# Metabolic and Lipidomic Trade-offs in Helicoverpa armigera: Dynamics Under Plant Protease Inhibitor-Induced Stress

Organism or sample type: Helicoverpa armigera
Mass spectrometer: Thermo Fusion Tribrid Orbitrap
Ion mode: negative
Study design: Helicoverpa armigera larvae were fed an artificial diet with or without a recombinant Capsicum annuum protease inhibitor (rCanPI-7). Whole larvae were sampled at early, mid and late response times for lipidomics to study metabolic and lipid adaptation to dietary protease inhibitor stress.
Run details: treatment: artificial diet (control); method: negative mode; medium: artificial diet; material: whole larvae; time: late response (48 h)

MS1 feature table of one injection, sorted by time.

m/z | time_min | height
582.5469 | 12.08 | 2.6e4
618.5237 | 12.08 | 2.5e4
914.5553 | 12.08 | 1.6e4
830.5103 | 12.08 | 1.5e4
663.5214 | 12.08 | 1.3e4
915.5677 | 12.11 | 1.5e4
714.5456 | 12.14 | 5.1e4
606.5479 | 12.14 | 3.7e4
696.5401 | 12.14 | 2.2e4
818.6380 | 12.14 | 2.1e4
848.5863 | 12.14 | 1.4e4
708.5419 | 12.14 | 9.8e3
622.5419 | 12.17 | 8.4e4
678.5298 | 12.17 | 7.1e4
880.5303 | 12.17 | 6.4e4
720.5411 | 12.17 | 3.3e4
672.5795 | 12.17 | 2.0e4
815.5523 | 12.17 | 1.1e4
627.5307 | 12.20 | 5.5e4
610.5137 | 12.20 | 5.2e4
610.5207 | 12.20 | 4.8e4
564.5358 | 12.20 | 3.7e4
820.5482 | 12.20 | 2.9e4
875.6108 | 12.20 | 1.8e4
802.5173 | 12.20 | 1.6e4
630.5249 | 12.20 | 1.5e4
783.5631 | 12.20 | 1.5e4
594.5474 | 12.20 | 1.3e4
619.5274 | 12.20 | 9.7e3
838.5564 | 12.23 | 7.5e4
642.5245 | 12.23 | 3.9e4
842.6356 | 12.23 | 3.4e4
792.5758 | 12.23 | 2.9e4
948.5158 | 12.23 | 2.3e4
808.5471 | 12.26 | 6.7e4
851.6194 | 12.26 | 6.1e4
716.5604 | 12.26 | 4.7e4
858.7201 | 12.26 | 2.7e4
724.5199 | 12.26 | 2.3e4
649.5534 | 12.26 | 1.6e4
